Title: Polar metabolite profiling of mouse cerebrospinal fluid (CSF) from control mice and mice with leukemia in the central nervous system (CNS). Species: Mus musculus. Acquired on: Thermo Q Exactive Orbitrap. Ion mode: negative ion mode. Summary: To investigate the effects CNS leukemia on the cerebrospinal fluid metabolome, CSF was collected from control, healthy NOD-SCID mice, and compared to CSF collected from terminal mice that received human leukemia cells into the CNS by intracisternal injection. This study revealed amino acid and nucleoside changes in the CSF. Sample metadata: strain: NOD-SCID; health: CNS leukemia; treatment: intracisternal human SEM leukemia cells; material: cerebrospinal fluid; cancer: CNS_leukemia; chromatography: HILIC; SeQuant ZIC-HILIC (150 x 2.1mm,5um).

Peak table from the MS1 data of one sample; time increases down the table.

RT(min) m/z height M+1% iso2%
8.43 156.002 7.6e5 - -
8.43 154.051 6.7e5 - -
8.43 202.049 6.7e5 - -
8.43 411.068 5.6e5 - -
8.43 333.084 5.6e5 - -
8.43 189.041 5.3e5 - -
8.46 167.021 5.4e6 - -
8.46 546.958 1.7e6 - -
8.46 244.949 1.5e6 - -
8.46 224.763 1.1e6 - -
8.46 134.018 9.1e5 - -
8.46 193.035 7.6e5 - -
8.46 346.079 6.6e5 - -
8.46 331.078 6.1e5 - -
8.46 403.052 5.3e5 - -
8.46 250.057 4.9e5 - -
8.48 163.031 5.4e6 - -
8.48 338.062 5.0e6 - -
8.48 309.053 4.0e6 - -
8.48 211.002 3.0e6 - -
8.48 214.956 2.2e6 - -
8.48 331.054 2.2e6 - -
8.48 245.044 2.2e6 - -
8.48 212.057 2.0e6 - -
8.48 418.996 1.6e6 - -
8.48 242.951 1.3e6 - -
8.48 217.049 1.2e6 - -
8.48 262.062 1.2e6 - -
8.48 367.100 1.1e6 - -
8.48 146.018 9.0e5 - -
8.48 516.038 7.7e5 - -
8.48 547.961 7.1e5 - -
8.48 401.037 6.8e5 - -
8.48 356.056 5.7e5 - -
8.48 357.069 5.1e5 - -
8.51 349.040 5.1e6 - -
8.51 169.992 4.9e6 - -
8.51 249.042 4.9e6 - -
8.51 558.999 4.7e6 - -
8.51 350.975 4.2e6 - -
8.51 362.993 3.4e6 - -
8.51 465.070 2.9e6 - -
8.51 426.938 2.7e6 - -
8.51 260.993 2.7e6 - -
8.51 335.026 2.6e6 - -
8.51 371.009 2.5e6 - -
8.51 507.080 2.4e6 - -
8.51 216.954 2.3e6 - -
8.51 275.013 2.3e6 - -
8.51 333.028 2.1e6 - -
8.51 343.015 2.0e6 - -
8.51 264.073 1.9e6 - -
8.51 338.051 1.7e6 - -
8.51 337.089 1.6e6 - -
8.51 407.064 1.5e6 - -
8.51 321.985 1.4e6 - -
8.51 292.068 1.3e6 - -
8.51 273.073 1.1e6 - -
8.51 275.022 9.4e5 - -
8.51 315.036 9.2e5 - -
8.51 351.055 8.8e5 - -
8.51 331.089 8.3e5 - -
8.51 479.085 8.1e5 - -
8.51 325.042 8.1e5 - -
8.51 293.069 7.8e5 - -
8.51 301.078 7.7e5 - -
8.51 304.037 6.7e5 - -
8.51 379.070 6.0e5 - -
8.51 419.064 6.0e5 - -
8.51 301.067 5.4e5 - -
8.51 270.062 5.3e5 - -
8.51 233.047 5.1e5 - -
8.51 353.036 4.7e5 - -
8.54 515.035 4.0e6 - -
8.54 163.080 2.8e6 - -
8.54 103.000 2.2e6 - -
8.54 316.991 2.1e6 - -
8.54 506.981 1.8e6 - -
8.54 343.034 1.7e6 - -
8.54 315.020 1.6e6 - -
8.54 325.024 1.4e6 - -
8.54 215.068 1.2e6 - -
8.54 371.030 1.1e6 - -
8.54 517.052 1.0e6 11 -
8.54 338.078 1.0e6 - -
8.54 457.069 9.7e5 - -
8.54 222.765 9.3e5 - -
8.54 461.063 7.9e5 - -
8.54 359.062 7.6e5 - -
8.54 489.039 6.7e5 - -
8.54 292.087 6.4e5 - -
8.54 237.062 6.0e5 - -
8.54 331.078 5.7e5 - -
8.54 255.028 5.2e5 - -
8.56 279.066 7.3e5 - -
8.56 339.074 4.7e6 17 -
8.56 263.058 4.5e6 - -
8.56 295.013 4.3e6 - -
8.56 167.045 4.2e6 - -
8.56 431.051 4.0e6 7 -
8.56 329.062 1.8e6 - -
8.56 489.057 1.7e6 - -
8.56 246.062 1.5e6 - -
8.56 351.003 1.4e6 - -
8.56 353.019 1.4e6 - -
8.56 330.076 1.1e6 - -
8.56 365.074 1.1e6 - -
8.56 391.001 1.0e6 - -
8.56 345.068 9.7e5 - -
8.56 366.014 5.8e5 - -
8.56 376.089 5.7e5 - -
8.56 365.013 5.7e5 - -
8.59 135.023 5.9e6 - -
8.59 321.046 5.3e6 - -
8.59 135.021 4.3e6 - -
8.59 162.969 2.5e6 - -
8.59 488.043 2.2e6 - -
8.59 135.047 1.9e6 - -
8.59 394.009 1.4e6 - -
8.59 308.981 1.3e6 - -
8.59 531.066 1.1e6 10 -
8.59 455.117 9.5e5 - -
8.59 91.700 8.5e5 - -
8.59 311.069 8.2e5 - -
8.59 302.052 7.9e5 - -
8.59 357.048 7.5e5 - -
8.59 352.058 7.3e5 - -
8.59 371.019 6.8e5 - -
8.59 238.049 6.7e5 - -
8.59 250.057 6.1e5 - -
8.59 343.089 6.0e5 - -
8.59 322.078 5.7e5 - -
8.62 155.012 4.3e6 - -
8.62 135.042 2.3e6 - -
8.62 300.066 1.9e6 - -
8.62 351.094 1.5e6 - -
8.62 232.047 9.7e5 - -
8.62 338.052 8.4e5 - -
8.62 507.082 6.0e5 - -
8.62 485.064 6.0e5 - -
8.62 344.038 5.2e5 - -
8.64 134.989 4.8e6 - -
8.64 135.040 3.3e6 - -
8.64 355.052 3.2e6 - -
8.64 185.009 2.7e6 - -
8.64 324.066 2.1e6 - -
8.64 347.063 1.7e6 - -
8.64 342.021 1.7e6 37 -
8.64 503.071 1.6e6 - -
8.64 354.068 1.4e6 - -
8.64 249.042 1.2e6 - -
8.64 205.036 1.2e6 - -
8.64 315.093 1.0e6 - -
8.64 343.052 9.9e5 - -
8.64 255.028 8.1e5 - -
8.64 261.073 7.6e5 - -
8.64 253.047 7.5e5 - -
8.64 304.068 7.1e5 - -
8.64 433.100 6.8e5 - -
8.64 229.959 6.8e5 - -
8.64 327.037 5.9e5 - -
8.64 435.079 5.1e5 - -
8.64 419.997 5.0e5 - -
8.64 283.987 4.7e5 - -
8.66 514.051 7.1e5 - -
8.67 311.062 4.0e6 - -
8.67 135.071 2.3e6 - -
8.67 157.009 1.9e6 - -
8.67 334.058 1.6e6 - -
8.67 219.051 1.4e6 - -
8.67 326.073 1.2e6 - -
8.67 331.068 1.2e6 - -
8.67 249.062 1.2e6 - -
8.67 376.050 1.0e6 - -
8.67 325.059 9.9e5 - -
8.67 286.057 9.2e5 - -
8.67 362.993 8.6e5 - -
8.67 365.073 6.7e5 - -
8.67 306.065 6.1e5 - -
8.67 373.079 6.0e5 - -
8.67 484.095 4.8e5 - -
8.69 333.047 1.3e6 - -
8.70 88.040 5.0e6 - -
8.70 316.068 3.7e6 - -
8.70 323.079 3.1e6 5 -
8.70 311.051 2.1e6 - -
8.70 322.086 1.3e6 - -
8.70 376.061 1.2e6 - -
8.70 189.041 1.0e6 - -
8.70 91.700 1.0e6 - -
8.70 467.086 9.9e5 - -
8.70 419.064 9.0e5 - -
8.70 245.039 9.0e5 - -
8.70 361.058 7.6e5 - -
8.70 366.971 7.1e5 - -
8.70 498.026 6.6e5 - -
8.70 244.046 6.0e5 - -
8.70 417.068 5.1e5 - -
8.72 362.054 3.3e6 22 -
8.72 319.067 1.8e6 - -
8.72 113.024 1.6e6 - -
8.72 469.030 1.4e6 - -
8.72 497.024 1.3e6 - -
8.72 371.020 1.1e6 - -
8.72 169.992 1.0e6 - -
8.72 250.057 8.5e5 - -
8.72 350.054 8.5e5 - -
8.72 277.038 7.3e5 - -
8.72 319.031 6.9e5 - -
8.72 287.041 6.1e5 - -
8.72 229.959 5.5e5 - -
8.72 507.081 5.5e5 - -
8.74 351.074 3.3e6 - -
8.74 288.041 1.4e6 - -
8.74 408.083 5.4e5 - -
8.75 181.994 4.4e6 - -
8.75 406.069 4.0e6 - -
8.75 160.025 3.4e6 - -
8.75 118.051 3.2e6 - -
8.75 378.073 3.0e6 - -
8.75 375.999 2.5e6 25 -
8.75 389.054 2.1e6 - -
8.75 144.007 2.0e6 - -
8.75 193.036 1.9e6 - -
8.75 316.036 1.5e6 - -
8.75 336.058 1.5e6 - -
8.75 293.041 1.4e6 - -
8.75 350.079 1.1e6 - -
8.75 481.101 9.5e5 - -
8.75 349.023 9.4e5 - -
8.75 434.076 8.8e5 - -
8.75 307.034 8.5e5 - -
8.75 275.054 7.8e5 - -
8.75 364.070 7.6e5 - -
8.75 471.099 7.2e5 - -
8.75 230.067 7.1e5 - -
8.75 466.074 6.5e5 - -
8.75 376.089 6.5e5 - -
8.75 436.079 6.2e5 - -
8.75 425.075 6.2e5 - -
8.75 521.096 6.1e5 - -
8.75 246.057 5.6e5 - -
8.75 429.049 5.6e5 - -
8.75 287.030 5.6e5 - -
8.75 493.100 5.5e5 - -
8.75 478.089 5.3e5 - -
8.75 424.100 5.1e5 - -
8.75 352.053 5.0e5 - -
8.77 390.049 1.1e6 - -
8.78 345.028 3.3e6 7 -
8.78 132.868 2.7e6 - -
8.78 434.063 2.6e6 - -
8.78 479.085 2.2e6 - -
8.78 185.013 1.6e6 - -
8.78 255.015 1.5e6 - -
8.78 178.975 1.4e6 - -
8.78 226.013 1.3e6 - -
8.78 465.070 1.1e6 - -
8.78 495.080 1.1e6 - -
8.78 393.049 1.1e6 - -
8.78 289.030 1.0e6 - -
8.78 378.050 9.7e5 - -
8.78 283.056 8.5e5 - -
8.78 274.057 8.2e5 - -
8.78 372.051 8.1e5 - -
8.78 392.064 8.0e5 - -
8.78 257.031 7.3e5 - -
8.78 236.078 6.2e5 - -
8.78 299.023 6.2e5 - -
8.78 279.073 6.0e5 - -
8.78 421.063 5.8e5 - -
8.78 315.017 5.7e5 - -
8.78 301.038 5.6e5 - -
8.78 244.046 5.1e5 - -
8.80 286.029 1.8e6 - -
8.80 437.075 1.3e6 9 -
8.80 253.057 1.2e6 - -
8.80 241.036 1.1e6 - -
8.80 423.059 9.3e5 - -
8.80 305.016 7.7e5 - -
8.80 345.046 7.7e5 - -
8.80 391.069 7.1e5 - -
8.80 312.066 6.8e5 - -
8.80 276.073 6.2e5 - -
8.80 319.031 6.1e5 - -
8.80 239.020 5.6e5 - -
8.83 427.074 3.5e6 - -
8.83 134.865 1.7e6 - -
8.83 134.988 9.9e5 - -
8.83 420.059 8.3e5 - -
8.83 246.057 6.3e5 - -
8.83 366.046 5.4e5 - -
8.83 332.068 5.2e5 - -
8.83 349.059 5.0e5 - -
8.85 232.054 3.1e6 - -
8.85 148.022 2.9e6 - -
8.85 333.064 2.1e6 - -
8.85 172.025 1.9e6 - -
8.85 355.052 1.9e6 - -
8.85 365.043 1.6e6 - -
8.85 202.036 1.4e6 - -
8.85 422.004 1.3e6 - -
8.85 344.031 1.3e6 - -
8.85 307.056 1.2e6 - -
8.85 431.064 6.4e5 - -
8.85 276.044 6.1e5 - -
8.85 417.048 5.5e5 - -
8.85 377.017 5.4e5 - -
8.85 315.017 5.3e5 - -
8.85 344.076 5.1e5 - -
8.85 487.094 4.8e5 - -
8.88 214.997 4.3e6 - -
8.88 220.046 3.7e6 - -
8.88 196.025 3.4e6 - -
8.88 201.041 3.3e6 - -
8.88 378.037 2.7e6 - -
8.88 154.993 2.5e6 - -
8.88 361.022 2.5e6 - -
8.88 275.041 2.4e6 - -
8.88 319.048 2.4e6 - -
8.88 586.993 2.1e6 - -
8.88 500.126 2.1e6 - -
8.88 216.993 1.7e6 - -
8.88 333.027 1.6e6 - -
8.88 144.993 1.5e6 - -
8.88 515.089 1.5e6 - -
8.88 163.073 1.5e6 - -
8.88 350.042 1.5e6 - -
8.88 184.025 1.3e6 - -
8.88 145.029 1.3e6 - -
8.88 385.052 1.2e6 - -
8.88 372.050 1.2e6 - -
8.88 222.992 1.1e6 - -
8.88 369.047 1.0e6 - -
8.88 485.079 1.0e6 - -
8.88 352.042 9.2e5 - -
8.88 322.085 8.4e5 - -
8.88 360.026 8.1e5 - -
8.88 493.065 8.0e5 - -
8.88 322.047 7.8e5 - -
8.88 477.070 7.2e5 - -
8.88 439.074 7.0e5 - -
8.88 523.076 6.4e5 - -
8.88 376.089 5.3e5 - -
8.88 491.086 5.0e5 - -
8.90 423.090 2.1e6 28 -
8.90 429.089 1.3e6 - -
8.91 88.988 5.0e6 - -
8.91 185.004 3.9e6 - -
8.91 323.043 3.2e6 19 -
8.91 135.025 2.6e6 - -
8.91 195.811 1.9e6 - -
8.91 283.023 1.7e6 - -
8.91 343.052 1.2e6 - -
8.91 395.064 1.1e6 - -
8.91 160.842 1.1e6 - -
8.91 326.045 9.4e5 14 -
8.91 97.973 7.8e5 - -
8.91 412.074 5.9e5 - -
8.91 354.040 5.2e5 - -
8.91 250.057 4.8e5 - -
8.91 303.053 4.7e5 - -
8.93 371.047 5.6e6 - -
8.93 75.009 5.6e6 - -
8.93 409.080 2.9e6 - -
8.93 353.037 2.8e6 - -
8.93 218.033 2.6e6 - -
8.93 197.022 2.2e6 - -
8.93 197.808 2.1e6 - -
8.93 341.037 1.6e6 - -
8.93 111.009 1.5e6 - -
8.93 312.066 1.5e6 - -
8.93 130.062 1.5e6 - -
8.93 309.102 1.3e6 - -
8.93 188.020 8.8e5 - -
8.93 253.057 8.4e5 - -
8.93 255.992 8.2e5 - -
8.93 393.079 6.0e5 - -
8.93 417.068 6.0e5 - -
8.93 199.991 5.6e5 - -
8.93 486.110 5.6e5 - -
8.93 387.078 5.6e5 - -
8.93 277.944 5.4e5 - -
8.93 383.063 4.9e5 - -
8.93 298.057 4.8e5 - -
8.95 237.062 6.1e6 12 -
8.95 223.046 1.2e6 - -
8.95 275.092 4.7e5 - -
8.96 338.063 4.4e6 - -
8.96 357.068 4.4e6 10 -
8.96 162.013 3.7e6 - -
8.96 331.073 2.7e6 - -
8.96 168.012 1.7e6 - -
8.96 165.029 1.7e6 - -
8.96 391.089 1.6e6 - -
8.96 439.149 1.6e6 - -
8.96 359.047 1.5e6 - -
8.96 154.062 1.0e6 - -
8.96 302.052 1.0e6 - -
8.96 246.062 9.7e5 - -
